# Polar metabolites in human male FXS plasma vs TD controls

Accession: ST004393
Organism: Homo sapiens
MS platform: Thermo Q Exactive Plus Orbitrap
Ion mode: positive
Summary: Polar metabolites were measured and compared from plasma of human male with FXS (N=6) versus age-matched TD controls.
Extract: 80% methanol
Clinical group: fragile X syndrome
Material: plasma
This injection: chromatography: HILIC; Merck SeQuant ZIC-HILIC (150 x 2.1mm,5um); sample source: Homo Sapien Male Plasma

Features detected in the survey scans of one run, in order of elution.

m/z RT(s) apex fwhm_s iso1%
158.040 10 2.7e4 12 -
143.034 12 3.6e4 14 -
120.056 12 3.6e4 12 -
175.090 12 2.9e4 12 -
226.118 15 5.2e4 42 -
252.144 15 3.1e4 9 -
178.132 16 8.3e4 27 -
128.107 16 3.5e4 23 -
176.082 17 4.4e4 27 -
240.170 17 4.4e4 27 -
353.206 17 3.9e4 25 -
163.050 17 3.3e4 13 -
199.083 17 3.2e4 13 -
381.079 19 5.6e4 10 -
235.107 19 4.1e4 16 -
82.066 19 4.1e4 30 -
236.103 19 4.0e4 17 -
135.092 19 3.9e4 12 -
201.160 20 2.9e4 19 -
119.060 23 4.7e4 17 -
203.139 23 4.0e4 10 -
251.248 23 3.8e4 35 -
222.149 23 3.7e4 10 -
175.098 25 4.8e4 20 -
164.070 26 3.9e4 16 -
468.389 26 3.5e4 27 -
136.067 28 4.7e4 20 -
172.133 28 3.8e4 10 -
163.133 28 3.7e4 12 -
248.113 28 3.7e4 16 -
118.083 29 7.1e4 20 -
101.060 29 4.6e4 19 -
239.211 29 4.5e4 30 -
158.117 29 3.8e4 14 -
178.035 29 2.9e4 23 -
369.428 30 4.4e4 23 -
150.055 30 3.6e4 17 -
136.067 32 5.3e4 29 -
416.373 32 4.3e4 20 -
321.264 32 4.2e4 25 -
224.139 33 3.7e4 19 -
130.164 35 4.9e4 35 -
208.023 36 1.2e5 46 -
139.098 36 4.2e4 35 -
160.076 36 4.0e4 23 -
121.076 36 3.4e4 12 -
135.092 36 3.4e4 27 -
241.101 38 5.3e4 16 -
122.060 38 4.5e4 96 -
185.038 38 3.9e4 20 -
237.123 38 3.6e4 16 -
365.105 38 3.6e4 14 -
145.108 39 9.9e4 52 -
178.133 39 7.6e4 23 -
191.093 39 3.3e4 17 -
178.116 41 5.3e4 13 -
177.113 41 4.5e4 17 -
83.086 41 4.2e4 14 -
132.077 41 4.2e4 16 -
208.133 41 3.6e4 12 -
203.139 41 3.5e4 22 -
236.164 41 3.5e4 10 -
522.597 41 3.5e4 19 -
158.040 42 4.2e4 35 -
128.107 42 2.9e4 10 -
282.119 44 3.9e4 17 -
168.138 45 4.2e4 25 -
198.112 45 3.9e4 36 -
353.206 46 3.8e4 30 -
142.105 48 4.8e4 20 -
210.196 48 4.0e4 29 -
428.275 49 4.2e4 17 -
220.061 49 3.9e4 26 -
214.984 49 3.9e4 20 -
188.129 49 3.7e4 30 -
128.143 49 3.7e4 13 -
163.133 49 3.6e4 9 -
551.631 49 3.5e4 14 -
703.574 49 3.1e4 12 -
87.044 49 2.9e4 12 -
164.070 51 5.3e4 16 -
381.079 51 4.7e4 14 -
207.113 51 4.5e4 12 -
243.134 51 3.8e4 27 -
118.098 51 3.3e4 10 -
118.091 52 9.4e4 64 -
150.112 52 6.4e4 64 -
136.067 52 5.3e4 27 -
122.085 52 5.2e4 23 -
186.221 52 4.0e4 23 -
144.138 52 3.9e4 13 -
369.428 52 3.8e4 35 -
268.118 52 3.3e4 17 -
206.129 54 4.8e4 94 -
178.132 55 7.3e4 27 -
196.108 55 7.3e4 54 -
131.165 55 4.6e4 17 -
131.156 55 4.4e4 23 -
222.123 55 4.4e4 59 -
223.064 55 4.3e4 81 -
135.055 55 3.8e4 32 -
217.119 55 3.3e4 10 -
326.280 57 3.7e4 32 -
150.066 57 3.7e4 13 -
252.144 57 3.7e4 10 -
146.117 57 3.5e4 10 -
208.097 57 3.4e4 14 -
118.082 58 9.4e4 35 -
226.118 58 4.7e4 9 -
184.097 58 4.3e4 25 -
245.113 58 4.2e4 10 -
160.967 58 3.9e4 16 -
127.039 58 3.8e4 17 -
160.076 58 3.6e4 13 -
175.123 58 3.4e4 22 -
136.056 59 5.8e4 49 -
479.191 59 4.6e4 14 -
82.066 59 3.4e4 7 -
200.139 59 3.3e4 9 -
237.123 59 3.0e4 12 -
142.123 61 4.5e4 26 -
91.055 62 2.7e5 38 -
207.076 62 4.6e4 10 -
230.102 62 4.1e4 58 -
124.052 62 3.8e4 43 -
178.132 64 6.8e4 9 -
209.148 64 3.6e4 22 -
236.103 64 3.3e4 9 -
98.072 65 4.0e5 108 -
157.170 65 9.4e4 41 -
223.165 65 4.6e4 65 -
151.097 67 9.0e4 55 -
178.133 67 8.4e4 10 -
196.133 67 5.7e4 58 -
122.085 67 5.2e4 51 -
121.076 67 4.9e4 32 -
177.139 67 4.3e4 39 -
177.113 67 4.3e4 52 -
520.508 67 4.0e4 9 -
146.092 67 3.5e4 16 -
127.087 68 4.6e5 32 9
119.060 68 4.7e4 29 -
181.108 68 4.6e4 27 -
192.088 68 4.5e4 22 -
132.056 68 4.4e4 96 -
164.070 68 3.2e4 7 -
222.098 68 3.1e4 7 -
421.173 70 5.9e4 87 -
138.091 70 5.2e4 39 -
196.097 70 4.5e4 20 -
119.118 70 4.4e4 52 -
225.087 70 4.3e4 22 -
83.086 70 4.1e4 27 -
240.170 70 4.0e4 22 -
393.297 70 3.9e4 19 -
123.067 70 3.6e4 17 -
196.064 70 3.4e4 30 -
193.108 71 4.8e4 64 -
240.113 71 4.5e4 12 -
191.093 71 3.8e4 9 -
135.092 71 3.6e4 14 -
192.175 72 1.2e5 39 -
208.022 72 8.1e4 16 -
220.061 72 4.0e4 10 -
388.341 72 3.6e4 9 -
168.138 72 3.5e4 17 -
213.232 74 6.4e4 38 -
100.040 74 5.0e4 88 -
237.163 74 3.7e4 16 -
213.113 74 3.4e4 10 -
144.138 74 3.2e4 22 -
337.295 75 7.2e4 52 -
206.092 75 4.8e4 55 -
165.077 75 4.1e4 36 -
140.107 75 2.8e4 7 -
215.102 77 1.8e5 6 -
206.102 77 1.3e5 6 -
154.072 77 1.0e5 9 -
203.139 77 8.7e4 14 -
178.108 77 5.4e4 17 -
227.139 77 4.9e4 97 -
207.112 77 4.6e4 16 -
139.988 77 4.0e4 43 -
182.165 77 3.9e4 10 -
157.061 77 3.2e4 14 -
251.102 77 3.0e4 12 -
152.057 78 5.7e4 84 -
96.064 78 5.2e4 49 -
205.097 78 5.0e4 51 -
128.107 78 4.4e4 26 -
176.082 78 3.8e4 23 -
188.129 78 3.5e4 33 -
147.080 78 3.3e4 12 -
181.133 78 3.3e4 12 -
156.102 80 4.2e4 20 -
215.139 80 3.7e4 67 -
118.083 81 1.1e5 25 -
136.067 81 5.7e4 23 -
224.139 81 4.9e4 19 -
226.107 81 4.6e4 23 -
161.128 81 4.0e4 22 -
208.022 83 7.9e4 9 -
219.087 83 4.3e4 25 -
82.066 83 3.6e4 27 -
178.133 84 8.0e4 14 -
160.076 84 4.8e4 39 -
132.089 84 4.2e4 22 -
248.113 84 4.1e4 13 -
207.076 84 3.9e4 33 -
206.154 85 3.4e5 55 15
223.074 85 4.9e4 29 -
91.095 85 4.1e4 38 -
278.903 85 4.0e4 39 -
154.050 85 4.0e4 78 -
236.103 85 3.8e4 20 -
235.080 87 6.1e4 97 -
104.037 87 4.8e4 51 -
193.154 88 4.6e4 64 -
142.123 88 3.5e4 10 -
198.112 88 3.4e4 14 -
222.149 90 5.4e4 68 -
136.067 90 5.1e4 13 -
214.099 90 3.9e4 10 -
268.118 90 3.8e4 33 -
281.116 91 6.3e4 62 -
220.108 91 4.3e4 29 -
214.984 93 4.3e4 13 -
143.034 93 3.1e4 13 -
127.087 94 4.4e5 14 10
178.133 94 1.1e5 12 -
178.114 94 8.0e4 74 -
87.044 94 4.3e4 12 -
123.078 94 4.0e4 23 -
208.022 96 7.4e4 13 -
259.190 96 5.8e4 45 -
147.080 96 3.7e4 14 -
236.073 96 3.0e4 17 -
89.060 96 3.0e4 7 -
94.930 97 6.7e4 38 -
160.901 97 5.7e4 20 -
84.056 97 5.6e4 69 -
196.080 97 4.6e4 7 -
224.103 97 4.3e4 52 -
182.165 97 3.9e4 16 -
150.066 97 3.0e4 13 -
72.081 98 4.0e5 14 -
128.082 98 3.9e5 103 -
73.077 98 3.3e5 107 -
130.123 98 2.4e5 84 -
178.133 98 8.0e4 9 -
119.060 98 6.0e4 26 -
200.092 98 5.6e4 32 -
196.108 98 4.5e4 10 -
155.093 98 4.3e4 62 -
139.988 98 4.0e4 13 -
196.097 98 4.0e4 10 -
223.064 98 3.5e4 7 -
210.196 100 5.7e4 35 -
196.133 100 4.9e4 16 -
137.107 100 4.6e4 35 -
164.070 100 3.8e4 7 -
127.087 101 4.5e5 10 -
192.138 101 1.9e5 68 -
339.311 101 1.1e5 29 -
179.119 101 5.3e4 12 -
139.098 101 4.6e4 54 -
183.076 101 4.6e4 26 -
208.133 101 4.3e4 33 -
245.149 101 4.1e4 74 -
388.341 101 3.6e4 14 -
225.131 103 1.0e5 45 -
118.082 103 8.2e4 49 -
208.023 103 7.9e4 7 -
178.098 103 6.9e4 22 -
182.190 103 5.8e4 35 -
122.086 103 5.8e4 30 -
206.067 103 5.1e4 39 -
177.138 103 4.7e4 27 -
101.060 103 4.1e4 22 -
175.098 103 4.0e4 25 -
199.217 104 1.2e5 20 -
122.077 104 6.2e4 100 -
193.108 104 3.9e4 13 -
599.464 106 2.4e5 6 46
601.480 106 1.8e5 6 -
520.354 107 3.4e5 7 -
615.459 107 2.2e5 6 -
563.428 107 2.0e5 10 -
638.535 107 1.2e5 11 -
640.550 109 4.0e5 9 49
635.464 109 3.7e5 6 -
596.523 109 2.5e5 9 -
603.534 109 2.3e5 7 -
887.563 109 2.2e5 6 -
553.483 109 1.4e5 10 -
460.293 109 1.1e5 6 -
543.477 109 9.2e4 6 -
95.086 110 4.9e5 20 -
253.252 110 4.8e5 9 18
315.253 110 4.5e5 10 -
405.372 110 4.4e5 10 35
109.101 110 4.1e5 18 -
573.451 110 3.9e5 9 50
435.346 110 3.9e5 11 -
533.456 110 3.8e5 9 38
591.461 110 3.7e5 9 37
87.398 110 3.7e5 10 -
549.451 110 3.6e5 11 33
90.065 110 3.4e5 8 -
87.174 110 3.4e5 10 -
334.295 110 3.4e5 10 -
81.070 110 3.3e5 14 -
505.425 110 3.2e5 9 -
680.479 110 3.1e5 7 -
547.435 110 3.1e5 11 -
179.143 110 3.0e5 13 -
84.283 110 3.0e5 17 -
189.164 110 2.9e5 13 -
403.356 110 2.6e5 11 -
163.148 110 2.5e5 14 -
568.493 110 2.4e5 9 -
199.169 110 2.1e5 13 -
724.527 110 2.1e5 11 -
391.356 110 2.1e5 10 -
538.447 110 2.0e5 13 52
421.367 110 2.0e5 7 -
407.388 110 1.9e5 6 -
586.503 110 1.9e5 14 -
431.383 110 1.9e5 6 -
567.461 110 1.9e5 10 -
111.117 110 1.9e5 7 -
740.521 110 1.8e5 10 -
752.557 110 1.8e5 20 -
175.148 110 1.7e5 14 -
193.159 110 1.6e5 20 -
151.112 110 1.6e5 17 -
540.462 110 1.5e5 9 -
531.440 110 1.5e5 9 -
139.112 110 1.5e5 27 -
261.221 110 1.5e5 14 -
211.169 110 1.4e5 17 -
149.132 110 1.3e5 20 -
298.274 110 1.3e5 7 -
423.383 110 1.3e5 10 -
83.086 110 1.2e5 17 -
167.143 110 1.2e5 7 -
197.153 110 1.2e5 9 -
425.398 110 1.2e5 9 -
253.216 110 1.1e5 13 -
93.070 110 1.1e5 16 -
628.513 110 1.0e5 7 -
545.419 110 9.3e4 6 -
406.081 111 4.4e5 11 -
495.404 111 4.4e5 11 25
493.388 111 4.0e5 14 37
430.380 111 3.6e5 11 -
225.185 111 3.1e5 13 -
750.542 111 2.8e5 7 -
477.393 111 2.5e5 13 -
181.158 111 2.4e5 13 -
541.445 111 2.3e5 13 -
391.283 111 2.3e5 14 -
161.132 111 2.2e5 14 -
517.388 111 2.2e5 17 -
536.430 111 2.1e5 11 -
429.372 111 2.0e5 9 -
147.117 111 1.8e5 11 -
584.488 111 1.7e5 16 -
135.117 111 1.7e5 26 -
408.078 111 1.6e5 10 -
165.127 111 1.6e5 20 -
475.378 111 1.5e5 17 -
450.365 111 1.3e5 8 -
437.361 111 1.3e5 7 -
525.450 111 1.2e5 9 -
155.106 111 1.2e5 17 -
555.442 111 1.1e5 9 -
529.426 111 1.1e5 7 -
497.420 111 1.0e5 7 -
235.205 111 9.8e4 10 -
530.347 113 4.7e5 13 30
797.587 113 4.0e5 14 72
89.618 113 4.0e5 11 -
90.178 113 3.4e5 8 -
484.399 113 2.7e5 14 -
84.620 113 2.5e5 6 -
818.604 113 2.2e5 11 -
820.619 113 2.2e5 16 68
501.393 113 2.1e5 14 -
822.635 113 2.0e5 17 -
337.200 113 1.9e5 11 -
89.730 113 1.9e5 14 -
805.555 113 1.7e5 16 -
556.457 113 1.7e5 11 -
558.473 113 1.7e5 10 -
504.412 113 1.4e5 9 -
371.100 113 1.3e5 10 -
88.289 113 1.1e5 8 -
205.158 113 1.0e5 7 -
133.101 114 4.4e5 16 -
